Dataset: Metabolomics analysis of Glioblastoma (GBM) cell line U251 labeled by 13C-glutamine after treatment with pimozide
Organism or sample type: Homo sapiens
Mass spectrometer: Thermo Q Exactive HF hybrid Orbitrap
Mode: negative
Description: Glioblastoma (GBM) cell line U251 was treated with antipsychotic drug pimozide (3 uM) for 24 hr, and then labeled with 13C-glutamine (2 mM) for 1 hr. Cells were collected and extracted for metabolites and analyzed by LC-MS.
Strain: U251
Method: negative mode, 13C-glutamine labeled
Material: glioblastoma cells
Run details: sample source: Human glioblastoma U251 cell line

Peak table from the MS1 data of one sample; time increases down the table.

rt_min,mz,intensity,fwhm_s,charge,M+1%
9.82,134.950,1.2e5,41,-,-
9.83,212.926,5.7e5,40,-,-
9.83,246.990,2.3e5,59,1,14
9.83,292.900,1.9e5,37,-,-
9.83,364.082,1.5e5,3,1,10
9.85,100.968,2.8e5,79,-,-
9.85,308.953,2.3e5,41,-,-
9.89,99.971,1.4e5,85,-,-
9.92,304.962,6.5e5,57,-,-
9.95,170.014,1.7e5,41,-,-
9.96,150.011,3.2e5,57,-,-
10.06,393.069,2.0e5,3,-,-
10.07,236.060,1.2e5,6,-,-
10.07,396.059,2.1e5,6,-,-
10.09,220.108,8.1e5,5,-,-
10.09,318.082,1.8e5,3,1,12
10.09,428.084,1.8e5,5,1,31
10.09,302.064,1.1e5,4,-,-
10.09,474.037,1.2e5,6,-,-
10.09,316.085,1.3e5,4,-,-
10.10,146.082,4.8e5,4,1,4
10.10,286.090,4.3e5,4,-,-
10.10,459.195,4.0e5,3,1,25
10.10,408.078,3.0e5,5,-,-
10.10,88.040,2.9e5,4,-,-
10.10,370.135,2.0e5,4,-,-
10.10,388.142,1.6e5,4,-,-
10.10,456.025,1.5e5,5,-,-
10.10,300.106,1.5e5,4,-,-
10.10,351.969,1.3e5,5,-,-
10.10,410.075,1.2e5,4,1,18
10.10,246.095,1.3e5,3,-,-
10.10,74.913,2.1e5,4,-,-
10.11,60.016,4.2e5,32,-,-
10.11,353.967,1.4e5,6,-,-
10.13,394.064,3.5e5,9,-,-
10.13,392.068,9.5e5,5,-,-
10.15,393.069,1.8e5,6,-,-
10.16,358.989,1.1e5,36,-,-
10.22,173.006,1.9e5,61,-,-
10.23,174.956,9.2e5,77,-,-
10.23,217.003,4.2e5,75,-,-
10.25,204.087,2.5e5,4,-,-
10.26,132.953,2.4e5,43,-,-
10.29,170.014,1.8e5,35,-,-
10.31,303.966,1.2e5,31,-,-
10.33,230.976,2.8e5,82,-,-
10.33,302.966,6.7e5,31,-,-
10.33,209.934,2.5e5,37,-,-
10.33,308.953,2.2e5,32,-,-
10.33,154.947,1.4e5,36,-,-
10.34,211.040,6.8e5,68,-,-
10.34,122.969,2.6e5,61,-,-
10.35,286.911,6.1e5,30,-,-
10.35,212.926,5.2e5,33,-,-
10.35,288.908,4.2e5,30,-,-
10.35,248.986,4.0e5,77,-,-
10.35,172.010,2.2e5,60,-,-
10.35,155.874,2.0e5,36,-,-
10.35,214.923,1.4e5,32,-,-
10.35,304.962,6.0e5,32,1,19
10.35,232.924,2.6e5,30,-,-
10.35,521.982,1.8e5,92,-,-
10.35,211.930,1.6e5,33,-,-
10.36,290.903,3.1e5,34,-,-
10.37,234.043,1.7e5,5,-,-
10.40,187.061,1.9e5,9,-,-
10.46,157.872,1.6e5,35,-,-
10.50,176.039,5.4e5,5,-,-
10.53,145.051,6.6e5,10,-,-
10.59,279.016,1.2e5,18,-,-
10.62,234.043,1.1e5,6,-,-
10.64,301.017,1.5e5,58,-,-
10.65,244.996,1.4e5,36,-,-
10.66,235.953,1.7e5,37,-,-
10.66,260.965,1.2e5,32,1,10
10.69,174.828,2.5e5,17,-,-
10.69,170.833,8.0e5,16,-,-
10.69,168.836,5.4e5,15,-,-
10.70,172.831,6.0e5,15,-,-
10.75,130.957,3.2e5,87,-,-
10.77,173.995,9.4e5,60,-,-
10.77,189.007,8.6e5,57,-,-
10.77,188.011,9.9e5,59,-,-
10.77,174.991,9.1e5,59,-,-
10.78,203.022,2.5e5,56,-,-
10.79,169.995,1.7e5,59,-,-
10.80,144.999,2.7e5,55,-,-
10.80,157.050,1.7e5,7,-,-
10.84,159.979,2.6e5,53,-,-
10.85,331.078,1.3e5,3,1,27
10.85,129.005,1.6e5,50,-,-
10.86,202.027,2.9e5,57,-,-
10.86,175.061,2.7e5,7,1,11
10.87,332.059,5.0e5,3,1,12
10.87,342.087,1.9e5,3,1,19
10.87,160.976,3.0e5,55,-,-
10.93,181.050,1.1e5,4,-,-
10.96,130.984,1.3e5,53,-,-
10.96,86.008,1.1e5,34,-,-
